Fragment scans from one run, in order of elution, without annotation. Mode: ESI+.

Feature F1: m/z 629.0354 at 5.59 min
mz | Abundance
:-: | :-:
133.087 | 100
144.078 | 77
177.115 | 55
166.092 | 34
102.069 | 33
188.105 | 21
210.117 | 18
221.141 | 17
134.090 | 15
155.103 | 14
331.173 | 13
199.099 | 13
160.046 | 12
138.036 | 12
182.060 | 12
232.135 | 11
481.266 | 11
174.074 | 10
199.128 | 10
375.201 | 10
146.095 | 10
233.068 | 9

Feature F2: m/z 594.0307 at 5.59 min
mz | Abundance
:-: | :-:
133.088 | 100
177.114 | 70
102.067 | 49
146.095 | 39
124.082 | 35
221.138 | 24
199.132 | 20
188.107 | 19
155.101 | 17
111.075 | 16
265.172 | 16
178.116 | 15
481.268 | 15
245.093 | 15
131.069 | 14
209.088 | 14
464.255 | 14
560.222 | 13
110.076 | 13
166.092 | 13
210.802 | 12
567.945 | 12

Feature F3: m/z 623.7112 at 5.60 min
mz | Abundance
:-: | :-:
622.033 | 100
540.009 | 16
133.086 | 10
477.992 | 6
177.113 | 5
558.018 | 4
124.081 | 4
475.997 | 4
102.067 | 4
393.972 | 3

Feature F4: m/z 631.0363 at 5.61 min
mz | Abundance
:-: | :-:
133.086 | 100
177.112 | 76
144.077 | 37
124.081 | 36
166.090 | 31
102.068 | 30
146.094 | 23
221.140 | 21
188.106 | 19
155.099 | 19
265.165 | 13
175.098 | 11
168.109 | 11
569.327 | 9
210.114 | 9
628.677 | 9
113.057 | 8
131.068 | 7
629.342 | 7
178.117 | 7
481.264 | 7
283.173 | 7

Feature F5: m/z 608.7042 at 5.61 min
mz | Abundance
:-: | :-:
133.086 | 100
102.068 | 53
124.081 | 47
177.114 | 40
155.097 | 32
146.094 | 24
221.137 | 20
111.072 | 15
175.093 | 12
134.089 | 11
188.105 | 9
166.091 | 8
117.092 | 8
144.076 | 7
204.070 | 7
137.064 | 6
104.053 | 6
501.259 | 6
179.127 | 6
118.090 | 5
481.270 | 5
331.208 | 5

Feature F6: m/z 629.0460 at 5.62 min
mz | Abundance
:-: | :-:
133.086 | 100
177.113 | 54
144.078 | 41
102.068 | 30
166.091 | 28
124.082 | 22
155.098 | 22
146.093 | 21
221.139 | 19
188.101 | 11
178.115 | 11
210.118 | 10
131.072 | 9
113.060 | 8
134.089 | 8
117.091 | 8
265.170 | 8
159.101 | 7
481.259 | 7
437.238 | 7
613.342 | 7
190.120 | 6

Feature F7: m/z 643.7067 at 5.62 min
mz | Abundance
:-: | :-:
133.087 | 100
177.113 | 93
144.077 | 58
102.067 | 34
166.090 | 32
188.103 | 29
210.117 | 28
232.133 | 21
124.081 | 20
221.141 | 20
155.098 | 18
146.093 | 16
309.187 | 12
569.328 | 11
199.123 | 10
265.167 | 10
178.118 | 10
137.061 | 9
175.094 | 9
196.085 | 9
147.038 | 9
331.176 | 8

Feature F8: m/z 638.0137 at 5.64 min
mz | Abundance
:-: | :-:
133.079 | 100
177.103 | 66
102.062 | 49
124.073 | 35
146.086 | 23
155.091 | 21
221.126 | 16
134.082 | 13
144.068 | 12
175.087 | 11
166.082 | 11
188.091 | 11
168.095 | 11
131.063 | 8
111.067 | 8
265.146 | 7
199.117 | 6
159.095 | 6
601.983 | 5
117.034 | 4
137.057 | 4
419.185 | 4

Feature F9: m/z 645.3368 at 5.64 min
mz | Abundance
:-: | :-:
133.079 | 100
177.103 | 76
144.069 | 45
102.061 | 41
124.073 | 31
221.127 | 28
146.085 | 26
645.327 | 24
166.081 | 24
188.093 | 20
643.313 | 18
134.082 | 15
525.265 | 14
131.064 | 12
190.111 | 12
643.632 | 11
168.097 | 10
175.090 | 10
199.111 | 10
349.164 | 9
254.121 | 8
182.048 | 8

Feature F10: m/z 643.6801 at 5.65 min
mz | Abundance
:-: | :-:
133.079 | 100
177.103 | 63
124.074 | 39
146.086 | 33
166.080 | 32
102.062 | 29
221.127 | 28
144.069 | 27
155.089 | 22
131.063 | 20
188.095 | 20
210.107 | 13
175.083 | 11
595.294 | 10
168.100 | 10
113.059 | 9
265.149 | 9
613.321 | 8
601.977 | 8
437.208 | 8
179.100 | 8
145.078 | 8

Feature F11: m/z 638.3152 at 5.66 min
mz | Abundance
:-: | :-:
133.070 | 100
177.092 | 49
155.081 | 34
124.068 | 32
102.055 | 30
144.062 | 21
146.077 | 21
601.963 | 18
111.060 | 15
188.085 | 14
166.073 | 13
175.068 | 13
164.085 | 13
168.089 | 12
221.106 | 12
159.085 | 12
115.063 | 12
117.078 | 11
129.086 | 10
131.069 | 9
132.842 | 8
391.054 | 8

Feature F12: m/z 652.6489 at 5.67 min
mz | Abundance
:-: | :-:
133.071 | 100
177.092 | 60
102.056 | 42
124.066 | 39
155.082 | 33
146.078 | 31
221.115 | 26
144.062 | 19
188.084 | 18
175.077 | 14
134.074 | 11
178.096 | 11
168.087 | 9
210.093 | 8
199.099 | 7
613.281 | 7
125.068 | 7
265.134 | 6
111.059 | 6
331.139 | 6
157.070 | 6
219.102 | 6

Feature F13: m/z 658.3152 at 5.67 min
mz | Abundance
:-: | :-:
133.071 | 100
177.092 | 77
102.055 | 61
124.068 | 52
146.075 | 42
144.061 | 38
166.072 | 30
221.115 | 21
188.082 | 21
129.086 | 17
113.046 | 14
309.150 | 14
155.084 | 13
265.135 | 13
164.080 | 12
391.144 | 12
115.059 | 11
190.100 | 10
210.090 | 10
481.214 | 10
131.043 | 9
200.117 | 9

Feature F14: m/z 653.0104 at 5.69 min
mz | Abundance
:-: | :-:
133.074 | 100
177.097 | 69
102.058 | 46
124.070 | 40
166.076 | 18
129.092 | 17
221.122 | 17
146.083 | 16
244.080 | 15
265.142 | 15
134.078 | 15
262.100 | 15
239.112 | 14
168.091 | 13
155.086 | 12
159.083 | 12
537.584 | 12
131.060 | 12
328.186 | 11
178.100 | 11
175.078 | 11
211.111 | 10

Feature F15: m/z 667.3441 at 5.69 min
mz | Abundance
:-: | :-:
133.076 | 100
177.100 | 52
124.070 | 41
621.982 | 35
102.059 | 33
146.082 | 24
155.087 | 16
111.062 | 13
221.120 | 13
168.094 | 11
166.074 | 11
175.080 | 11
178.103 | 10
117.083 | 10
104.048 | 10
188.090 | 10
89.055 | 10
129.090 | 9
219.101 | 9
120.072 | 9
110.062 | 9
131.061 | 9

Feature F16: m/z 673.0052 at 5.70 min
mz | Abundance
:-: | :-:
133.076 | 100
144.065 | 59
177.099 | 58
166.079 | 47
124.072 | 29
199.109 | 27
146.083 | 27
221.122 | 24
102.060 | 23
672.997 | 20
175.085 | 19
155.087 | 17
210.102 | 16
120.069 | 15
129.092 | 14
188.094 | 13
164.089 | 13
159.095 | 12
482.210 | 12
242.144 | 11
349.156 | 11
136.063 | 11

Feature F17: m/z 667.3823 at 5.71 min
mz | Abundance
:-: | :-:
133.083 | 100
102.064 | 59
622.009 | 47
177.107 | 37
155.097 | 37
221.130 | 21
146.089 | 20
124.078 | 19
623.030 | 15
129.100 | 15
168.101 | 14
657.332 | 14
199.125 | 13
330.160 | 12
113.056 | 12
131.067 | 12
622.996 | 12
219.117 | 11
136.074 | 11
132.080 | 11
178.112 | 10
110.066 | 10

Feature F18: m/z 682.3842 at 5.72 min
mz | Abundance
:-: | :-:
133.082 | 100
177.108 | 46
124.076 | 36
102.064 | 31
155.095 | 31
146.090 | 24
221.131 | 23
622.012 | 18
479.221 | 14
111.068 | 10
144.073 | 10
196.080 | 9
175.090 | 9
131.063 | 9
166.088 | 9
344.167 | 8
243.119 | 8
110.066 | 8
210.115 | 8
113.056 | 8
611.291 | 8
168.101 | 8

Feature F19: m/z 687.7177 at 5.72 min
mz | Abundance
:-: | :-:
133.081 | 100
177.106 | 90
144.075 | 72
102.066 | 58
155.096 | 53
166.084 | 53
124.076 | 45
129.097 | 44
188.098 | 38
134.088 | 38
221.131 | 36
110.068 | 34
132.068 | 32
113.059 | 31
149.081 | 28
120.076 | 28
219.119 | 28
510.254 | 26
168.104 | 25
115.076 | 23
203.123 | 23
136.067 | 23

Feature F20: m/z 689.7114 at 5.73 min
mz | Abundance
:-: | :-:
177.107 | 100
133.082 | 95
144.072 | 38
210.109 | 32
221.134 | 30
129.098 | 29
155.093 | 28
166.086 | 28
102.063 | 23
146.093 | 23
188.099 | 22
120.074 | 20
175.083 | 18
124.076 | 18
240.129 | 18
309.183 | 18
111.068 | 18
232.121 | 18
602.005 | 17
134.087 | 17
171.071 | 16
647.953 | 16

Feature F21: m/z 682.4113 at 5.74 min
mz | Abundance
:-: | :-:
133.085 | 100
124.080 | 51
177.111 | 47
155.102 | 45
102.067 | 36
622.007 | 32
129.104 | 32
146.093 | 32
175.095 | 25
168.109 | 24
166.082 | 23
152.060 | 21
425.222 | 18
254.140 | 16
623.020 | 16
313.162 | 15
370.198 | 14
630.807 | 14
199.122 | 14
218.100 | 14
339.170 | 14
374.171 | 14

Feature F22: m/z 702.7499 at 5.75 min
mz | Abundance
:-: | :-:
133.086 | 100
144.076 | 70
177.113 | 70
102.066 | 46
136.075 | 41
124.079 | 38
188.103 | 36
166.086 | 34
120.080 | 31
221.135 | 30
644.004 | 30
110.072 | 27
168.105 | 26
213.088 | 24
393.216 | 24
232.137 | 24
260.107 | 23
254.147 | 22
626.351 | 22
611.329 | 22
535.310 | 22
175.099 | 21

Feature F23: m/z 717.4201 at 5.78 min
mz | Abundance
:-: | :-:
129.102 | 100
133.087 | 78
144.081 | 52
177.112 | 50
120.078 | 47
187.144 | 44
201.128 | 40
260.105 | 39
166.085 | 38
221.133 | 37
178.115 | 35
226.156 | 28
213.088 | 26
136.074 | 26
152.105 | 24
169.090 | 24
210.113 | 24
212.100 | 24
391.198 | 22
185.055 | 22
303.192 | 22
577.305 | 22

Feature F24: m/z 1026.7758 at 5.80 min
mz | Abundance
:-: | :-:
350.170 | 100
169.096 | 41
240.138 | 35
256.129 | 29
421.203 | 22
170.101 | 20
330.129 | 19
351.178 | 18
120.082 | 18
141.103 | 17
159.093 | 16
217.092 | 15
237.124 | 15
312.140 | 15
201.086 | 15
257.112 | 15
356.177 | 14
209.796 | 14
268.170 | 14
647.343 | 13
197.132 | 13
682.317 | 13

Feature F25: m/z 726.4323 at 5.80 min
mz | Abundance
:-: | :-:
129.102 | 100
133.086 | 67
136.076 | 51
243.136 | 29
186.130 | 29
281.162 | 28
102.069 | 27
120.079 | 26
177.115 | 26
254.153 | 25
217.093 | 24
255.095 | 23
297.160 | 22
171.151 | 20
124.079 | 20
180.126 | 20
393.234 | 20
349.077 | 20
525.927 | 19
400.200 | 19
472.168 | 19
141.103 | 18

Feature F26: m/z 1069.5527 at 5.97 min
mz | Abundance
:-: | :-:
350.170 | 100
159.089 | 50
169.097 | 46
129.100 | 45
136.077 | 33
591.292 | 31
104.052 | 28
351.176 | 28
622.024 | 28
110.071 | 25
115.085 | 24
189.078 | 24
808.946 | 23
141.101 | 23
623.026 | 22
388.168 | 22
502.254 | 22
421.209 | 21
498.263 | 21
657.957 | 21
183.114 | 21
137.076 | 20

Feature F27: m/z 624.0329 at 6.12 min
mz | Abundance
:-: | :-:
622.030 | 100
540.006 | 16
477.988 | 8
558.015 | 4
393.970 | 4
475.993 | 4
455.988 | 3

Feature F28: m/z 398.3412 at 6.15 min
mz | Abundance
:-: | :-:
398.340 | 100
115.958 | 16
393.960 | 5
133.973 | 4
396.251 | 4
307.974 | 3
171.034 | 3
332.014 | 3
306.142 | 3
205.896 | 3
113.963 | 3
120.976 | 3
291.939 | 3
162.100 | 3
245.934 | 3
211.956 | 2
246.916 | 2
294.967 | 2
98.097 | 2
109.106 | 2
170.972 | 2
197.015 | 2

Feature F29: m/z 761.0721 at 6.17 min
mz | Abundance
:-: | :-:
217.135 | 100
245.130 | 34
129.102 | 34
266.159 | 32
110.071 | 32
231.098 | 22
447.233 | 21
120.079 | 18
136.077 | 17
203.101 | 16
172.115 | 15
215.143 | 15
310.178 | 14
328.181 | 14
311.184 | 14
218.142 | 13
346.174 | 13
411.204 | 12
315.162 | 11
226.123 | 11
248.136 | 10
429.219 | 10

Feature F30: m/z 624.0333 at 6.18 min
mz | Abundance
:-: | :-:
622.030 | 100
540.005 | 17
558.014 | 6
477.990 | 6
475.993 | 4
393.973 | 4
455.986 | 4
624.036 | 3

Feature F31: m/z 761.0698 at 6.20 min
mz | Abundance
:-: | :-:
217.136 | 100
136.074 | 63
245.135 | 61
110.069 | 48
129.104 | 48
266.161 | 46
228.105 | 40
201.124 | 35
254.150 | 32
120.083 | 30
226.157 | 30
310.176 | 30
218.141 | 30
237.130 | 29
610.299 | 26
551.313 | 25
301.128 | 25
628.321 | 25
240.135 | 23
141.105 | 23
186.087 | 23
418.213 | 23

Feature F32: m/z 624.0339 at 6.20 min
mz | Abundance
:-: | :-:
622.030 | 100
540.006 | 13
477.990 | 6
558.016 | 5
475.993 | 4
393.971 | 4
455.988 | 4
624.036 | 3

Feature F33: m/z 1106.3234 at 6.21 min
mz | Abundance
:-: | :-:
350.172 | 100
169.097 | 57
351.174 | 34
159.090 | 27
141.101 | 24
187.107 | 22
136.072 | 19
172.118 | 17
252.161 | 17
593.319 | 17
678.354 | 17
126.057 | 17
160.094 | 17
570.268 | 15
311.178 | 15
1099.753 | 15
217.133 | 15
426.223 | 14
421.210 | 14
522.247 | 14
268.166 | 14
622.043 | 14

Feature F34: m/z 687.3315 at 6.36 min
mz | Abundance
:-: | :-:
245.096 | 100
104.052 | 88
188.070 | 73
687.325 | 65
205.098 | 62
129.103 | 52
344.161 | 33
203.122 | 33
542.223 | 28
159.091 | 27
246.099 | 24
217.096 | 23
426.171 | 21
298.116 | 19
276.134 | 19
364.152 | 18
200.107 | 17
413.181 | 17
431.202 | 17
120.083 | 17
239.153 | 14
667.359 | 14

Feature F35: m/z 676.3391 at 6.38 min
mz | Abundance
:-: | :-:
245.095 | 100
188.070 | 98
104.053 | 64
205.097 | 54
344.163 | 47
129.102 | 45
217.084 | 39
364.150 | 36
120.080 | 26
203.121 | 25
542.225 | 21
413.186 | 21
532.287 | 19
316.167 | 18
246.098 | 16
159.091 | 16
189.078 | 16
242.186 | 16
276.134 | 14
257.161 | 12
431.199 | 12
298.138 | 12

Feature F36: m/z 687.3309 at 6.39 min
mz | Abundance
:-: | :-:
104.053 | 100
245.097 | 80
188.070 | 54
205.097 | 47
129.103 | 42
687.323 | 40
344.161 | 35
203.121 | 28
364.159 | 28
159.093 | 27
127.084 | 26
585.284 | 24
114.056 | 21
276.135 | 20
549.776 | 19
540.758 | 18
426.194 | 18
532.294 | 18
246.097 | 17
667.342 | 17
281.182 | 16
298.113 | 16

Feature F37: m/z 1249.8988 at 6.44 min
mz | Abundance
:-: | :-:
350.170 | 100
169.096 | 45
244.092 | 27
141.102 | 25
410.250 | 22
340.207 | 20
121.078 | 20
253.124 | 20
268.162 | 18
352.178 | 17
366.166 | 17
1084.891 | 17
1158.080 | 16
243.137 | 16
497.270 | 16
351.170 | 15
560.320 | 15
311.200 | 15
251.151 | 14
576.280 | 14
413.195 | 14
426.245 | 14

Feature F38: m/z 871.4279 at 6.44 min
mz | Abundance
:-: | :-:
129.101 | 100
110.071 | 85
155.093 | 45
136.077 | 40
120.079 | 37
102.056 | 36
261.084 | 34
447.208 | 32
375.166 | 29
871.436 | 29
232.112 | 29
169.104 | 28
285.134 | 28
168.112 | 27
292.127 | 27
130.064 | 26
831.443 | 26
183.153 | 25
385.155 | 25
185.092 | 25
756.401 | 25
326.140 | 24

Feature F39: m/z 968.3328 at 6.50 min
mz | Abundance
:-: | :-:
129.100 | 100
120.081 | 88
244.089 | 56
228.173 | 52
215.102 | 47
215.135 | 41
313.139 | 38
169.097 | 37
261.156 | 34
185.055 | 34
173.089 | 34
231.065 | 32
503.304 | 31
159.091 | 30
213.158 | 30
187.143 | 28
504.189 | 27
199.070 | 26
300.161 | 26
186.092 | 26
159.070 | 26
226.127 | 26

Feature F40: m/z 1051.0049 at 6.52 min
mz | Abundance
:-: | :-:
384.139 | 100
385.143 | 65
129.101 | 63
243.059 | 60
159.095 | 31
195.063 | 31
201.125 | 31
376.153 | 31
271.058 | 29
338.160 | 29
110.067 | 28
386.134 | 28
342.152 | 28
456.244 | 28
214.154 | 27
142.080 | 27
277.125 | 27
500.260 | 26
101.069 | 25
792.398 | 25
120.079 | 25
300.141 | 25

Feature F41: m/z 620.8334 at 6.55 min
mz | Abundance
:-: | :-:
540.005 | 100
477.989 | 47
558.015 | 33
475.993 | 24
393.970 | 22
455.986 | 22
413.976 | 15
415.970 | 15
331.952 | 13
541.010 | 12
351.960 | 10
329.954 | 10
289.943 | 9
353.955 | 8
125.991 | 7
269.940 | 7
373.965 | 6
333.949 | 6
457.983 | 6
395.966 | 6
267.943 | 6
287.942 | 6

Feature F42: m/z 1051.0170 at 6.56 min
mz | Abundance
:-: | :-:
129.101 | 100
120.080 | 97
271.056 | 91
228.171 | 63
231.170 | 51
215.108 | 47
244.094 | 46
187.109 | 44
357.166 | 40
338.144 | 39
233.164 | 38
663.364 | 37
205.100 | 36
376.162 | 36
243.063 | 36
384.140 | 35
159.092 | 35
347.104 | 35
326.146 | 31
390.195 | 30
171.074 | 30
215.136 | 30

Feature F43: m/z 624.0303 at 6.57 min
mz | Abundance
:-: | :-:
622.028 | 100
540.005 | 16
477.989 | 7
558.015 | 6
475.995 | 5
393.971 | 5
455.986 | 3
415.971 | 3

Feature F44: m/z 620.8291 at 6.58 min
mz | Abundance
:-: | :-:
540.006 | 100
477.990 | 42
558.016 | 34
475.992 | 24
455.987 | 23
393.970 | 23
331.952 | 18
413.974 | 18
541.008 | 16
415.971 | 15
289.941 | 10
351.959 | 9
291.941 | 8
457.983 | 7
269.936 | 7
478.982 | 7
395.963 | 6
353.956 | 6
333.950 | 6
559.018 | 6
287.950 | 6
329.956 | 5

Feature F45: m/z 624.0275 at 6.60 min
mz | Abundance
:-: | :-:
622.024 | 100
540.001 | 15
477.985 | 7
558.011 | 5
455.983 | 4
475.990 | 4
393.967 | 3

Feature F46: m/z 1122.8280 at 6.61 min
mz | Abundance
:-: | :-:
120.079 | 100
129.103 | 49
426.226 | 47
899.462 | 47
755.386 | 47
110.069 | 46
159.091 | 46
126.052 | 43
341.144 | 41
376.163 | 41
454.231 | 40
201.105 | 39
205.093 | 39
203.082 | 39
249.123 | 39
186.088 | 38
326.173 | 37
200.098 | 37
276.141 | 36
136.076 | 36
358.188 | 35
229.094 | 34

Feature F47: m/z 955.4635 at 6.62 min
mz | Abundance
:-: | :-:
120.079 | 100
376.165 | 27
130.063 | 26
159.091 | 25
136.073 | 24
129.102 | 21
246.090 | 21
553.294 | 21
183.146 | 20
155.079 | 20
286.120 | 20
216.096 | 20
733.375 | 20
308.167 | 19
716.434 | 19
325.130 | 18
715.339 | 18
110.070 | 18
181.058 | 17
344.156 | 17
622.037 | 17
243.119 | 17

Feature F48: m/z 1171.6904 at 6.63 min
mz | Abundance
:-: | :-:
129.101 | 100
120.081 | 67
226.155 | 48
102.053 | 46
591.336 | 44
684.849 | 42
136.072 | 41
212.145 | 37
244.092 | 37
231.101 | 36
624.796 | 36
284.160 | 36
294.137 | 35
324.682 | 35
110.070 | 34
585.300 | 34
631.591 | 33
226.113 | 33
301.147 | 32
189.122 | 32
185.122 | 31
250.108 | 31

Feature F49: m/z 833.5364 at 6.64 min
mz | Abundance
:-: | :-:
129.101 | 100
120.080 | 94
102.054 | 29
216.097 | 29
716.436 | 27
259.104 | 22
823.506 | 21
215.135 | 21
716.937 | 19
243.130 | 18
173.128 | 17
136.075 | 16
201.124 | 16
242.148 | 16
356.143 | 14
187.069 | 14
233.057 | 14
630.409 | 14
231.101 | 14
260.140 | 13
187.145 | 13
564.275 | 13

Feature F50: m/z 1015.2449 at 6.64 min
mz | Abundance
:-: | :-:
129.099 | 100
120.079 | 91
187.068 | 64
201.121 | 58
259.107 | 54
226.116 | 52
159.091 | 47
889.029 | 38
469.227 | 38
743.919 | 37
804.830 | 37
227.101 | 35
346.134 | 34
670.413 | 33
171.075 | 32
240.128 | 32
244.091 | 32
716.419 | 31
141.067 | 31
157.094 | 30
136.073 | 29
344.090 | 29

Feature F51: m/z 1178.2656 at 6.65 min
mz | Abundance
:-: | :-:
120.079 | 100
129.104 | 59
136.075 | 43
889.027 | 36
824.005 | 36
1047.613 | 36
216.099 | 33
364.156 | 32
997.082 | 32
630.426 | 32
630.914 | 32
1047.104 | 32
1038.585 | 29
823.514 | 28
1104.113 | 28
890.036 | 27
227.107 | 27
940.057 | 25
998.074 | 25
997.579 | 22
441.239 | 22
716.938 | 22

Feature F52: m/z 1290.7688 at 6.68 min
mz | Abundance
:-: | :-:
120.082 | 100
129.102 | 54
136.075 | 37
684.619 | 28
656.849 | 27
684.847 | 26
243.134 | 25
143.117 | 25
685.113 | 25
110.068 | 24
913.144 | 24
653.337 | 23
261.163 | 22
654.336 | 22
121.082 | 21
189.121 | 21
168.065 | 21
219.108 | 20
91.050 | 20
204.087 | 19
244.136 | 19
684.874 | 19

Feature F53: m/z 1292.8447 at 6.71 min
mz | Abundance
:-: | :-:
120.082 | 100
129.101 | 98
110.069 | 67
136.075 | 61
233.165 | 54
284.121 | 43
631.819 | 40
656.337 | 39
132.097 | 38
216.130 | 36
712.887 | 36
684.874 | 34
678.127 | 34
974.156 | 33
360.143 | 33
731.163 | 33
1124.371 | 33
808.436 | 32
111.079 | 32
649.342 | 32
730.893 | 32
258.114 | 31

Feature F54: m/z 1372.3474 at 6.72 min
mz | Abundance
:-: | :-:
120.082 | 100
129.102 | 84
159.091 | 48
110.071 | 46
369.211 | 42
240.097 | 41
912.802 | 37
132.103 | 34
874.777 | 34
950.843 | 33
461.253 | 33
294.114 | 33
136.073 | 32
1348.345 | 32
201.114 | 31
284.128 | 31
656.859 | 31
216.093 | 31
973.837 | 31
366.144 | 31
730.901 | 31
242.149 | 30

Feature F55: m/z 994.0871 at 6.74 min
mz | Abundance
:-: | :-:
129.102 | 100
159.091 | 70
213.085 | 57
110.070 | 56
120.081 | 54
185.091 | 43
183.153 | 37
130.067 | 33
325.154 | 32
300.120 | 31
136.076 | 30
341.221 | 29
201.120 | 27
357.171 | 27
211.142 | 27
301.151 | 27
199.071 | 26
169.094 | 25
609.828 | 25
235.106 | 25
260.141 | 24
244.099 | 24

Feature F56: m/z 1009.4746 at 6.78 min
mz | Abundance
:-: | :-:
120.080 | 100
129.102 | 63
824.027 | 51
216.097 | 34
259.104 | 30
121.084 | 29
716.444 | 29
277.118 | 27
187.069 | 27
939.555 | 26
205.100 | 25
228.127 | 25
197.128 | 24
110.071 | 23
988.057 | 23
355.139 | 21
328.119 | 21
187.139 | 20
231.102 | 20
420.209 | 20
824.486 | 20
158.093 | 20

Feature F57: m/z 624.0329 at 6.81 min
mz | Abundance
:-: | :-:
622.030 | 100
540.006 | 17
477.988 | 6
558.014 | 5
393.970 | 5
475.993 | 4
455.988 | 3
413.975 | 3

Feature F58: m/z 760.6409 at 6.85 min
mz | Abundance
:-: | :-:
129.102 | 100
136.077 | 97
110.071 | 94
159.089 | 71
120.080 | 69
185.167 | 61
237.133 | 59
169.096 | 41
270.146 | 40
320.163 | 38
286.140 | 37
201.084 | 37
209.100 | 37
155.120 | 34
171.109 | 33
213.085 | 33
240.133 | 33
242.142 | 32
613.324 | 32
251.150 | 31
325.180 | 30
212.103 | 30

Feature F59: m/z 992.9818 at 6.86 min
mz | Abundance
:-: | :-:
159.092 | 100
262.103 | 89
344.164 | 82
245.089 | 63
542.224 | 59
120.080 | 56
413.184 | 50
129.101 | 49
707.308 | 38
574.291 | 38
391.141 | 37
374.128 | 36
504.238 | 36
667.334 | 35
356.112 | 33
237.133 | 33
186.117 | 31
358.165 | 30
345.167 | 30
104.050 | 29
233.163 | 28
227.064 | 27

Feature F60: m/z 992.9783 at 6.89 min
mz | Abundance
:-: | :-:
159.089 | 100
120.080 | 89
344.163 | 88
129.102 | 74
136.074 | 74
245.095 | 74
262.105 | 69
130.065 | 53
504.234 | 49
226.081 | 48
413.189 | 46
431.192 | 40
707.320 | 40
542.232 | 38
132.082 | 37
333.163 | 35
233.166 | 35
560.220 | 35
186.131 | 35
357.109 | 34
390.192 | 33
364.146 | 32

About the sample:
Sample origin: Homo sapiens
Mass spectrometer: maXis
Study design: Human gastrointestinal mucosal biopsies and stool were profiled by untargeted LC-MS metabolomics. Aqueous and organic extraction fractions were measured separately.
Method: aqueous extract, maXis
Material: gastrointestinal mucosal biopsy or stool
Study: Human dataset
Accession: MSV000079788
